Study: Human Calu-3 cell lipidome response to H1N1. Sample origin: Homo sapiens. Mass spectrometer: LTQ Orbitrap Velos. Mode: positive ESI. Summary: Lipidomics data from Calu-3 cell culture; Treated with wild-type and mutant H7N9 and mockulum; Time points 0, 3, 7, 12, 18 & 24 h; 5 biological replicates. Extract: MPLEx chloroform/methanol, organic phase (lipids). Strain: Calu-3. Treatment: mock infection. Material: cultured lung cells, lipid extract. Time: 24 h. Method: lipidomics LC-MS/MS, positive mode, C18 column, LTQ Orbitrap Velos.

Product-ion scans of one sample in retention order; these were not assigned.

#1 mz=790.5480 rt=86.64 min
[
184.0359;43
315.2695;12
459.3533;18
506.3853;21
591.3180;26
605.6996;44
649.6516;66
661.9764;12
663.6453;18
667.5679;11
671.3777;16
730.4960;21
731.5156;100
733.2054;15
747.5254;28
754.3939;12
772.4176;91
773.5859;37
]

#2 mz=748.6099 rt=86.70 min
[
184.0089;100
185.0520;7
364.2248;18
385.3219;7
563.6890;7
607.6084;8
688.4291;7
690.1713;4
705.5789;8
712.7246;5
729.8524;5
730.6721;21
731.5499;8
]

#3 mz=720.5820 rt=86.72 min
[
184.0133;100
594.5461;5
635.3586;5
659.9172;4
661.8749;6
685.5081;6
701.8894;7
702.6781;12
703.6001;7
]

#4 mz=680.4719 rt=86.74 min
[
283.1804;13
309.3311;11
484.1772;13
551.9650;12
552.9308;10
568.3479;10
595.0372;15
603.4432;10
604.4824;11
620.1327;50
621.7269;17
622.5203;22
623.5396;18
624.4633;73
657.5965;11
662.4896;67
663.5385;100
671.1093;26
]

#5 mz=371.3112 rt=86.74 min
[
101.0584;33
104.9909;15
106.0852;10
109.0999;6
111.0425;79
116.9662;21
129.0529;71
133.0841;23
147.0630;16
195.0331;100
268.2604;15
285.0054;23
285.9024;14
310.9915;5
329.0802;6
353.3004;5
355.0647;10
371.3164;21
]

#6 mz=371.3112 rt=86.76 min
[
111.0969;4
129.0086;27
147.0218;21
241.0911;30
259.1248;100
268.3242;3
289.1014;4
310.9362;11
313.1862;3
328.9491;7
353.1843;18
354.2013;9
355.0959;41
]

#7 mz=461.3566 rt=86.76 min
[
95.0844;12
97.1000;5
109.0997;7
123.1153;5
135.1151;3
137.9985;12
149.0214;33
161.9984;9
179.0243;7
205.9699;9
207.9703;7
222.9734;100
223.9752;31
224.9753;31
271.1473;4
345.1704;5
403.2279;4
459.1776;6
]

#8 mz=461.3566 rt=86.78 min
[
141.1739;24
155.1560;11
179.0541;7
211.1769;8
289.2314;22
303.2222;35
377.1849;9
387.2681;12
388.4301;9
401.1837;46
402.0399;8
403.2453;45
419.3644;15
425.3066;9
443.3768;75
444.2332;31
452.5162;22
461.3633;100
]

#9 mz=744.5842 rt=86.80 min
[
183.9772;86
504.3884;6
535.5020;3
603.5668;100
659.2985;4
683.7096;4
684.5367;18
685.5072;13
686.1915;7
701.4528;3
708.4244;4
725.7566;10
726.6328;20
727.7070;11
]

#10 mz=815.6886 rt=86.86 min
[
184.0806;100
347.1118;9
488.7989;12
551.2515;8
559.6072;39
573.2710;10
587.5368;7
674.6276;9
683.4353;8
704.0438;9
722.6230;9
752.8955;7
755.9697;11
756.6237;20
757.4650;23
779.8319;13
797.6747;67
798.6378;46
]

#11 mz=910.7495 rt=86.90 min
[
184.1139;44
605.6290;15
625.5999;16
626.5590;12
627.7711;27
653.7682;9
726.4974;11
823.5818;12
825.7695;39
849.8597;19
850.6151;46
851.7601;100
852.7565;27
877.7170;8
878.6237;11
879.6050;12
892.1243;32
893.1473;40
]

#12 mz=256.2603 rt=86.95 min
[
112.1353;10
128.0036;4
154.0886;5
174.1496;5
178.1985;6
181.0674;10
192.1178;5
195.1853;4
196.1162;40
197.0286;9
198.1534;13
203.0399;5
210.0486;4
212.1447;6
214.2697;15
220.1378;13
238.1544;100
239.1037;64
]

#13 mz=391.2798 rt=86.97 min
[
113.0970;24
148.9315;94
166.9801;17
261.0442;26
279.0830;100
373.2634;8
]

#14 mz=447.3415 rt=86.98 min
[
141.0215;64
149.0518;5
279.1920;4
289.2490;100
307.2227;36
321.1347;3
387.3033;9
389.1031;7
391.4322;3
404.2277;4
405.2100;4
429.3763;36
430.2292;9
431.1914;5
]

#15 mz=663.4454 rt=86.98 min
[
439.1968;14
495.2588;100
551.3199;73
607.3817;19
]

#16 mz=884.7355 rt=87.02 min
[
183.9920;100
618.5425;3
797.5747;4
824.6589;5
825.8051;7
866.9641;4
]

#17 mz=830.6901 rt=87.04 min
[
183.9501;100
184.9079;4
689.6774;5
770.6508;4
771.6499;3
812.3400;6
813.0096;6
]

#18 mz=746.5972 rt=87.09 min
[
183.9877;100
547.4465;10
605.6384;32
703.5504;5
728.0923;5
728.8027;6
729.7072;6
]

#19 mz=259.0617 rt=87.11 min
[
121.0850;11
125.1099;9
159.1865;15
161.0984;17
165.1560;13
169.1543;9
175.0735;8
185.1044;12
191.0857;8
196.1239;10
199.1267;18
203.1588;9
217.0952;65
227.2681;8
231.0927;14
240.1676;34
241.2003;100
242.1088;51
]

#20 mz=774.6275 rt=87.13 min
[
183.9574;100
536.6170;3
714.4755;6
731.3533;18
756.5522;8
757.2943;4
774.6385;53
]

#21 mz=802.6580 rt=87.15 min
[
184.0077;100
661.7667;6
742.5713;6
759.8033;5
766.3306;3
784.7708;17
785.8350;5
]

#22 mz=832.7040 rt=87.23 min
[
183.9655;100
184.9850;5
594.5603;4
745.6333;5
773.6173;12
794.9468;4
814.6836;4
815.7861;6
]

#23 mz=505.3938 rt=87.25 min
[
221.0023;5
296.9743;5
411.4492;8
417.4940;7
420.2183;5
433.1786;6
445.3459;28
446.2333;18
447.2410;32
448.4680;5
459.4935;7
462.3794;15
463.4394;10
487.3564;100
488.2185;58
489.0643;9
496.7720;14
497.4150;19
]

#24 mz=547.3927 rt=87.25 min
[
95.0843;3
109.1002;3
121.0624;4
133.0840;8
137.9989;4
165.0889;3
193.0102;39
224.9738;7
263.0149;14
291.2315;3
305.1341;100
467.2137;5
]

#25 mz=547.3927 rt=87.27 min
[
305.0924;100
323.1935;18
417.1786;8
435.1986;47
487.1773;16
488.2346;4
489.1938;6
529.4612;23
530.3691;37
]

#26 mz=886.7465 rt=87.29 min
[
183.9763;100
185.0447;19
602.4366;8
604.3173;8
615.6936;5
717.0227;7
757.1974;7
799.0088;7
826.5143;22
828.0861;12
829.1151;11
830.7728;5
843.2555;6
868.3282;21
869.0336;16
869.6973;10
870.6339;9
877.4478;5
]

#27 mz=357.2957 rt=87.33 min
[
109.0994;7
115.0374;100
135.1152;5
197.9930;5
205.9618;5
211.0907;5
224.9744;10
256.9445;6
265.2192;4
266.9978;7
273.9742;6
287.0029;20
296.9143;8
314.9180;9
315.0069;8
332.9327;15
339.2246;8
357.2923;20
]

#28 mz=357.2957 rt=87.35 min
[
113.0736;7
114.9960;23
133.0550;14
227.2115;10
245.1471;100
251.1330;11
261.1291;6
265.2916;15
269.1443;7
283.2723;9
297.1354;32
299.2565;10
310.9738;8
315.2140;16
321.2139;7
339.2074;65
340.3424;21
348.9181;7
]

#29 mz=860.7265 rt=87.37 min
[
184.0272;100
185.0641;27
186.0826;5
441.4153;4
478.4693;5
520.9352;4
575.8933;4
606.7999;5
675.7266;6
773.6378;14
798.4520;3
800.5627;5
801.8724;12
802.9379;15
824.8354;5
842.3799;12
843.2006;5
843.9019;11
]

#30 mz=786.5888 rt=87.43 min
[
184.0172;100
184.9032;4
441.0499;3
522.2904;4
555.2292;4
616.4019;3
724.7186;3
726.6091;5
727.7570;9
728.4479;8
730.2426;5
756.0574;5
768.3363;11
768.9628;5
769.5922;16
]

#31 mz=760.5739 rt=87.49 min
[
183.9867;100
281.0367;3
547.4424;5
700.3933;3
742.5846;9
743.4843;5
]

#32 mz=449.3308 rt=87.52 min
[
141.1576;9
179.0865;10
290.2687;12
291.2445;12
317.9521;8
349.4081;8
361.1768;12
369.3811;9
389.1349;34
390.0517;11
391.0388;40
392.2913;10
402.9306;8
404.3608;12
431.3615;100
432.2627;26
440.2290;13
440.9141;15
]

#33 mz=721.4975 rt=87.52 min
[
133.0841;15
184.0705;100
185.0741;23
186.0748;6
247.2013;7
291.2285;9
]

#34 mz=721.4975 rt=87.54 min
[
184.0183;16
579.2773;4
597.5321;4
648.4453;6
661.7073;8
663.4819;4
664.1796;3
679.6213;4
704.3018;18
705.4666;100
706.2648;4
]

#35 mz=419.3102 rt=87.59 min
[
95.0844;8
98.8909;5
109.0999;9
117.0685;8
135.0787;22
136.1626;5
149.0211;100
195.0267;5
207.9666;6
264.9834;5
275.9694;13
316.9375;8
317.9042;6
318.9620;16
359.0403;11
360.8336;39
361.1605;5
401.2628;8
]

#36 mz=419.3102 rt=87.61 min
[
127.0438;60
148.9795;19
275.1531;100
293.1675;34
297.1754;4
326.7227;3
359.0939;19
360.1719;4
361.1148;12
362.1232;4
375.2541;7
376.1918;6
377.1954;5
378.2520;4
383.2251;8
401.2707;44
402.2939;20
410.8400;4
]

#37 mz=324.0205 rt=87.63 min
[
264.0317;100
265.0585;42
266.2680;6
305.2775;10
306.2476;13
307.2668;7
]

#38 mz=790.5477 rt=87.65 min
[
128.1052;7
133.0842;6
184.0705;100
185.0743;13
186.0747;7
649.5082;6
731.4875;4
]

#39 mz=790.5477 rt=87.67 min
[
184.0307;34
591.3939;49
602.1431;12
605.6907;73
607.6302;11
649.6043;69
663.4636;33
694.2903;11
696.3021;11
727.2623;13
728.1805;11
731.5602;100
746.5066;19
747.8221;41
754.9081;21
772.4951;10
773.5430;45
776.3237;12
]

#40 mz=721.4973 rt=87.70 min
[
184.0233;100
185.0552;14
436.9834;4
497.4872;3
539.5585;4
581.8182;4
595.3890;3
633.6674;4
647.6324;3
661.2620;17
662.8411;9
663.5557;3
676.1555;3
677.2572;5
685.7748;6
702.7830;8
703.5079;27
704.4661;10
]

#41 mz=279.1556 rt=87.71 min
[
95.0845;29
109.1001;24
121.0994;14
123.0792;11
123.1156;13
135.1154;12
149.0214;100
201.0437;13
205.9688;25
207.9712;20
218.9041;24
219.0371;32
222.9718;17
236.9985;19
243.2055;12
261.1360;12
261.1629;14
261.2161;24
]

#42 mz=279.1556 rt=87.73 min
[
147.1183;5
149.0852;12
167.1079;27
169.1277;8
173.1683;5
201.0763;6
205.0016;63
218.9478;12
219.8087;8
221.2601;7
222.7751;9
233.2890;23
237.0600;12
243.2706;9
251.1703;11
261.1998;100
261.9695;7
262.8783;11
]

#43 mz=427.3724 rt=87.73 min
[
95.0847;4
101.0585;50
111.0427;100
129.0530;65
147.0631;5
185.1145;7
203.1256;5
205.9575;5
207.9643;4
223.0892;4
234.1095;5
269.2053;6
295.1481;3
300.9485;5
312.9200;5
353.1899;3
367.2019;3
]

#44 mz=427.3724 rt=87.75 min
[
111.0572;3
129.0734;13
185.2177;4
269.1576;100
287.1947;26
315.2201;7
367.1197;12
368.2121;3
369.1164;4
409.2547;15
410.2242;9
]

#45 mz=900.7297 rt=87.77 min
[
184.0501;85
577.8641;13
601.5762;44
603.6263;39
621.3942;28
812.2487;12
813.8665;13
815.4116;21
839.5940;15
840.6953;14
841.7255;100
842.6472;12
843.3549;13
864.8455;16
872.0544;14
882.4486;45
883.3217;60
884.0015;70
]

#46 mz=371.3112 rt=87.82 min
[
101.0585;39
104.9910;22
106.0847;7
111.0427;93
116.9664;20
129.0530;84
133.0842;25
147.0634;14
195.0334;100
268.2592;11
268.9478;7
285.0060;22
285.9022;12
303.9177;5
310.9903;8
329.0818;5
353.2902;5
355.0651;11
]

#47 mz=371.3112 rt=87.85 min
[
128.9969;23
146.9812;21
241.0887;29
259.1332;100
268.2653;4
288.9296;3
309.2635;3
311.0206;6
313.2296;3
329.0431;4
353.1928;14
354.1730;9
355.0496;29
]

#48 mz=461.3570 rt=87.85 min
[
95.0847;8
97.0999;7
109.0995;8
121.0994;9
123.1155;12
137.9987;17
149.0210;47
161.9971;8
179.0244;24
222.9734;100
223.9743;29
224.9756;13
235.2020;9
255.1170;6
400.9947;7
403.2269;11
459.1817;18
461.3544;12
]

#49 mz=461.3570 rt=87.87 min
[
85.0725;7
141.1270;6
155.1020;9
289.2276;13
303.2155;11
321.2568;6
345.1393;7
376.1544;7
401.1359;39
403.1962;50
405.2695;11
417.2703;8
420.1147;7
443.2297;62
444.1960;21
452.7127;16
459.1772;8
461.3557;100
]

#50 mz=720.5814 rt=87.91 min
[
184.0479;100
579.5812;6
594.4936;7
659.9597;3
660.7952;4
661.7700;3
662.6758;5
678.1759;5
702.4735;17
703.5256;8
]

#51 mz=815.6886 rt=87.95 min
[
184.1061;100
489.0912;10
537.5934;6
559.4404;17
573.4020;18
674.1875;8
703.7030;7
727.7101;7
753.8387;6
755.0338;10
755.7574;18
756.5630;29
759.5697;10
773.0452;9
780.2069;9
787.5912;6
797.6368;68
798.6318;9
]

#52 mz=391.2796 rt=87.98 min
[
71.0966;8
113.0341;29
148.9314;88
166.9494;17
261.0425;24
279.0906;100
331.1243;4
333.0809;3
373.1867;12
]

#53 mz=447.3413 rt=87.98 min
[
141.0867;54
148.9855;5
288.2368;9
289.2060;100
307.2246;25
387.1476;8
389.0054;4
404.0648;5
406.0556;6
411.3971;3
429.4017;22
430.4051;10
432.0069;3
]

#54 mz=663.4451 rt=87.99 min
[
439.1971;12
495.2592;100
551.3204;67
607.3820;17
]

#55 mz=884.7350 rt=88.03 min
[
183.9646;100
601.5609;4
602.4360;4
616.5364;5
618.5245;6
810.9856;3
824.5137;7
825.7494;11
826.6255;3
840.7214;3
867.4801;13
]

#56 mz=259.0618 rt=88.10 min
[
111.1259;10
153.1584;8
156.9761;26
175.1308;15
185.2190;13
197.1112;13
199.1739;37
201.0605;23
212.1592;10
213.0601;14
215.1174;10
216.2273;8
217.1353;59
230.2786;14
231.1896;14
240.2298;35
241.1060;100
242.1188;51
]

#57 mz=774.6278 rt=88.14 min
[
183.9716;100
414.4152;3
633.5771;8
714.4772;4
716.2079;5
731.4847;19
756.5809;8
757.5491;4
]

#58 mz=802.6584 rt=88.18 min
[
183.9897;100
546.5857;4
661.6526;3
718.1641;4
742.7422;8
743.4496;5
757.7446;3
759.7159;4
766.7819;4
772.7618;5
784.5326;10
785.3615;4
]

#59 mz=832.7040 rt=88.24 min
[
183.9886;100
354.7671;4
745.6991;7
772.5966;6
773.6265;4
789.7552;3
814.6821;7
]

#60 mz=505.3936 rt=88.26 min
[
221.1349;5
359.1910;5
405.0996;4
407.2300;7
411.3168;6
417.3112;6
420.1102;6
435.4966;4
445.1355;48
445.9036;4
447.2522;28
461.2999;9
470.5511;4
487.3885;100
488.3181;58
496.5931;39
497.3563;7
499.6720;4
]

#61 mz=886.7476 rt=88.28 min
[
183.9946;100
185.0521;16
464.4659;6
601.4551;6
622.5254;7
629.0842;8
741.5469;6
748.0529;8
755.5687;7
797.4805;5
799.5752;6
810.5254;6
826.2871;21
843.5737;7
851.2533;15
852.7831;7
868.6157;39
869.6637;12
]

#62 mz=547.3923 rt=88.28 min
[
133.0840;9
193.0105;13
263.0145;14
292.2310;4
305.1339;100
467.2125;4
]

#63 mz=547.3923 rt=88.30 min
[
305.1686;100
323.1268;19
361.3259;3
417.3724;4
434.6681;5
435.3228;58
487.1904;12
488.5284;4
489.2505;9
503.3561;4
528.3858;3
529.5652;31
530.3980;42
538.6016;7
]

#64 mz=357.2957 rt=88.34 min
[
115.0375;100
116.9666;5
123.0406;6
205.9609;14
207.9736;6
224.9769;11
226.2262;5
266.9952;10
272.9081;6
273.9194;5
273.9720;9
287.0028;17
296.9173;8
314.9213;12
315.0069;10
332.9330;13
353.4230;5
357.2917;17
]

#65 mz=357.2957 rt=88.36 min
[
115.0169;30
133.0876;26
210.0524;9
227.0395;30
229.1974;6
245.1221;100
265.1858;9
269.0823;9
283.2236;6
297.2745;41
299.0667;8
311.2278;10
312.3786;6
313.0962;6
314.9525;23
315.9052;10
339.2261;82
340.1443;23
]

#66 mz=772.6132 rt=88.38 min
[
184.0288;100
508.5082;4
565.5493;3
600.6195;3
631.6766;6
690.1078;3
712.9275;10
713.7842;8
729.5569;9
730.4685;3
754.7039;9
755.6085;8
]

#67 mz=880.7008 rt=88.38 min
[
146.9796;50
184.0706;100
675.6539;34
697.6358;21
821.6259;68
880.7079;10
]

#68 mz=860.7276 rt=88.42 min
[
184.0439;100
185.0165;37
186.1539;8
309.2504;5
504.2474;8
578.5362;6
714.8524;5
731.4810;6
773.6311;18
788.6261;6
800.5854;19
802.0092;13
816.5222;6
817.9004;12
825.7126;6
842.4371;31
843.7133;17
845.2854;5
]

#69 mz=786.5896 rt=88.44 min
[
183.9810;100
397.4509;3
415.1177;4
532.4559;3
579.6614;3
652.5489;5
665.3191;3
712.4846;3
726.6294;6
729.2111;6
729.8877;6
743.7439;3
751.8250;5
767.6716;5
768.8247;25
769.7815;4
]

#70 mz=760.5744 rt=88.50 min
[
184.0254;100
505.2872;3
547.4012;3
700.2244;3
742.0911;4
742.8489;8
743.6772;4
]

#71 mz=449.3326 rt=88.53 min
[
141.1163;6
205.2150;6
290.3437;11
291.1967;16
333.3535;6
363.9500;19
383.9977;5
389.0252;72
390.8531;66
392.2650;7
403.4728;9
405.2508;8
406.1505;14
413.3888;5
420.2879;7
431.3779;100
432.3987;20
433.1045;12
]

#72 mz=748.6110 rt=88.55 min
[
183.9839;100
185.0525;8
364.3514;13
385.3570;8
563.6685;7
607.4969;7
663.1630;4
688.0984;6
688.7704;3
690.3718;4
691.1139;3
705.5311;4
712.6058;3
729.7024;4
730.6232;14
731.4932;9
739.5579;4
]

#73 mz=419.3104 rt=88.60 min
[
95.0842;7
109.0995;8
117.0680;9
135.0783;19
137.1301;6
149.0212;100
179.0254;6
207.9674;6
275.9704;11
318.9621;10
334.3472;5
355.2473;4
355.4027;4
359.0448;8
360.8347;35
361.0100;8
377.0533;5
384.3882;4
]

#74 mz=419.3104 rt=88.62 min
[
71.0924;5
127.0656;55
148.9450;15
167.0290;4
261.2199;4
265.2562;3
275.0746;100
289.0758;3
293.1372;40
317.1814;5
318.1323;3
359.1798;18
360.3105;5
361.0231;5
383.2874;3
401.3674;37
402.3064;18
]
